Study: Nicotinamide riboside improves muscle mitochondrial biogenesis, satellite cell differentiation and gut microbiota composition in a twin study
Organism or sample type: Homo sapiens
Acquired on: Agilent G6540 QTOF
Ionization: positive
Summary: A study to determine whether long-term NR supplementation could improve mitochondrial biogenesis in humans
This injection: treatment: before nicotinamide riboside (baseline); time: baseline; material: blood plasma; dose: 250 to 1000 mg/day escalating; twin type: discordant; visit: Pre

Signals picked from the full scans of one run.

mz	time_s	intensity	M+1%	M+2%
300.206	110	5.8e2	-	-
206.190	110	4.7e2	-	-
340.354	110	3.9e2	-	-
209.163	110	3.9e2	-	-
201.102	110	5.8e2	-	-
184.932	110	3.6e2	-	-
422.347	111	4.8e2	-	-
133.926	111	4.5e2	-	-
181.169	111	4.2e2	-	-
302.304	112	5.4e2	-	-
325.202	112	5.3e2	-	-
256.177	112	4.9e2	-	-
337.142	112	7.0e2	-	-
223.988	112	6.3e2	-	-
234.221	112	5.8e2	-	-
326.342	112	4.4e2	-	-
372.274	113	5.8e2	-	-
378.321	113	5.4e2	-	-
152.103	113	4.5e2	-	-
100.112	113	4.2e2	-	-
494.812	113	7.0e2	-	-
251.154	113	4.3e2	-	-
364.141	114	5.5e2	-	-
454.376	114	5.4e2	-	-
688.519	114	4.3e2	-	-
675.679	114	4.1e2	-	-
515.415	114	3.7e2	-	-
195.185	115	6.9e2	-	-
347.315	115	5.3e2	-	-
279.157	115	4.8e2	-	-
198.159	115	3.8e2	-	-
356.077	115	3.7e2	-	-
310.130	115	3.9e2	-	-
294.175	116	4.4e2	-	-
199.180	116	4.1e2	-	-
708.506	116	7.6e2	47	-
309.297	116	5.6e2	-	-
218.079	116	4.7e2	-	-
87.923	116	4.5e2	-	-
383.398	117	7.1e2	-	-
136.063	117	3.6e2	-	-
702.535	118	6.3e2	55	-
242.221	118	5.6e2	-	-
388.253	118	3.7e2	-	-
234.223	119	6.8e2	-	-
372.273	119	5.4e2	-	-
498.401	119	4.9e2	-	-
213.195	120	6.0e2	-	-
213.143	120	4.4e2	-	-
184.986	120	4.4e2	-	-
243.132	120	4.2e2	-	-
133.075	120	4.1e2	-	-
226.177	120	6.4e2	-	-
126.055	120	4.2e2	-	-
169.132	120	3.8e2	-	-
251.185	121	7.9e2	-	-
312.162	121	3.9e2	-	-
408.331	121	3.9e2	-	-
181.133	121	5.1e2	-	-
508.581	121	4.8e2	-	-
364.142	121	4.3e2	-	-
270.315	121	4.1e2	-	-
746.560	121	4.1e2	-	-
542.425	121	3.8e2	-	-
210.161	122	7.9e2	-	-
243.205	122	7.7e2	-	-
272.234	122	6.0e2	-	-
131.163	122	5.3e2	-	-
326.339	122	4.2e2	-	-
354.340	122	4.1e2	-	-
274.273	122	3.9e2	-	-
172.096	123	4.6e2	-	-
87.923	123	3.7e2	-	-
282.279	123	7.9e2	-	-
316.321	123	7.2e2	-	-
256.175	123	5.3e2	-	-
153.138	123	4.2e2	-	-
347.313	124	5.0e2	-	-
309.298	124	3.8e2	-	-
679.512	124	7.2e2	-	-
279.160	124	6.1e2	-	-
422.348	124	5.0e2	-	-
158.962	124	4.8e2	-	-
396.333	124	4.1e2	-	-
289.291	125	5.9e2	-	-
391.286	125	5.8e2	-	-
97.969	125	5.1e2	-	-
528.429	125	4.8e2	-	-
142.097	125	4.5e2	-	-
283.174	125	4.0e2	-	-
64.927	125	3.7e2	-	-
199.128	126	7.6e2	-	-
195.149	126	6.4e2	-	-
428.381	126	4.6e2	-	-
300.202	126	7.5e2	-	-
391.344	126	6.5e2	-	-
208.170	126	5.2e2	-	-
344.231	126	5.0e2	-	-
171.149	126	4.3e2	-	-
385.349	127	5.1e2	-	-
